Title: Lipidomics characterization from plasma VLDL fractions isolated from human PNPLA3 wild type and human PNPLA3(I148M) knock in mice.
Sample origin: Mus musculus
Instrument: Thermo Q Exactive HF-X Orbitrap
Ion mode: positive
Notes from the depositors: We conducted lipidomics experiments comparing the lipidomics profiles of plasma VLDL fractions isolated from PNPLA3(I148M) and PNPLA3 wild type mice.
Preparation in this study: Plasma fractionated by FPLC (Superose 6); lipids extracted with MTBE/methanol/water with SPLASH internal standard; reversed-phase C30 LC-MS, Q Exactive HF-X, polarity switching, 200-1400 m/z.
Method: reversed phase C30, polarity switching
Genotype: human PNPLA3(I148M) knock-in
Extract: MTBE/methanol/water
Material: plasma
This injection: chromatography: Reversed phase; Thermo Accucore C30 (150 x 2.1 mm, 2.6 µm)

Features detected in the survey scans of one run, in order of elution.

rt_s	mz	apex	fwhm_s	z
990	278.1602	1.1e5	13	-
991	534.5442	1.1e5	6	-
992	337.1381	1.0e5	18	-
993	216.1456	1.3e5	114	-
993	265.1772	1.1e5	6	-
993	368.3160	1.0e5	11	-
993	294.2279	9.9e4	19	-
994	266.1966	1.7e5	76	-
994	740.5784	1.0e5	7	-
994	247.1045	9.7e4	9	-
995	263.1866	1.2e5	26	-
995	648.5718	3.4e5	8	1
995	610.5193	1.7e5	11	-
995	381.1495	1.2e5	34	-
995	272.9698	1.2e5	7	-
995	266.1474	1.1e5	6	-
995	337.1603	1.1e5	22	-
995	275.1466	9.8e4	11	-
995	311.1448	9.6e4	9	-
997	356.9092	1.4e5	5	-
997	790.5893	1.2e5	41	-
1000	240.1530	1.3e5	246	-
1000	668.6178	1.2e5	45	-
1000	747.5238	1.1e5	22	-
1001	437.1935	1.2e5	38	-
1001	726.6119	1.2e5	5	-
1001	309.1672	1.1e5	27	-
1001	272.1855	1.1e5	14	-
1001	266.2226	1.0e5	13	-
1001	335.9782	9.6e4	7	-
1001	286.2375	9.5e4	10	-
1002	1072.9427	1.4e5	11	-
1002	360.3236	1.3e5	20	-
1002	224.1587	1.1e5	8	-
1003	987.8938	1.5e5	12	-
1003	338.2174	1.3e5	30	-
1003	378.3211	1.3e5	44	-
1003	240.1899	1.2e5	47	-
1003	364.3054	9.9e4	23	-
1003	769.5951	2.4e5	11	1
1003	331.2090	1.6e5	51	-
1003	790.6536	1.4e5	4	-
1003	795.6116	1.4e5	4	-
1003	407.3351	1.0e5	15	-
1003	409.1983	9.9e4	11	-
1003	254.1691	9.8e4	5	-
1003	287.1827	9.6e4	10	-
1004	764.6402	3.1e5	13	1
1004	302.3051	9.7e4	10	-
1005	341.1569	1.3e5	16	-
1005	246.1202	1.3e5	18	-
1005	204.1239	1.1e5	21	-
1005	263.1493	1.1e5	25	-
1005	494.4765	1.1e5	10	-
1006	333.2397	1.4e5	145	-
1006	293.1721	1.4e5	122	-
1006	503.4937	1.3e5	49	-
1006	413.3236	9.7e4	22	-
1007	744.6732	1.4e5	122	-
1007	381.3404	1.4e5	26	-
1007	264.1811	1.1e5	10	-
1007	275.2774	1.0e5	8	-
1007	218.1079	9.9e4	10	-
1008	265.1774	1.2e5	19	-
1008	266.1474	1.1e5	11	-
1008	353.2296	1.1e5	16	-
1008	222.1713	1.0e5	15	-
1009	242.1610	1.3e5	8	-
1009	270.1558	1.0e5	18	-
1009	373.1832	1.0e5	6	-
1010	281.1722	1.6e5	228	-
1010	261.1961	1.0e5	11	-
1010	502.5197	9.6e4	6	-
1010	246.2428	9.3e4	7	-
1011	214.1801	1.4e5	114	-
1011	228.1456	1.4e5	84	-
1011	689.6433	1.3e5	15	-
1011	215.1755	1.3e5	39	-
1011	321.2642	1.3e5	13	-
1011	476.3068	1.1e5	12	-
1012	366.1395	1.3e5	15	-
1012	251.2230	1.2e5	51	-
1012	210.0853	9.9e4	8	-
1014	421.3519	1.5e5	168	-
1014	281.2335	1.1e5	11	-
1014	409.2550	1.1e5	4	-
1014	726.4629	1.0e5	9	-
1014	211.1441	9.5e4	6	-
1015	257.1722	1.7e5	414	-
1015	299.2193	1.1e5	7	-
1015	233.1535	1.1e5	20	-
1015	489.4781	1.1e5	17	-
1015	413.3235	1.1e5	6	-
1015	723.5151	1.1e5	16	-
1015	747.5241	1.1e5	5	-
1015	343.2457	1.0e5	7	-
1015	254.1692	9.9e4	7	-
1015	430.3643	9.1e4	13	-
1016	203.1503	1.4e5	157	-
1016	335.2190	1.2e5	26	-
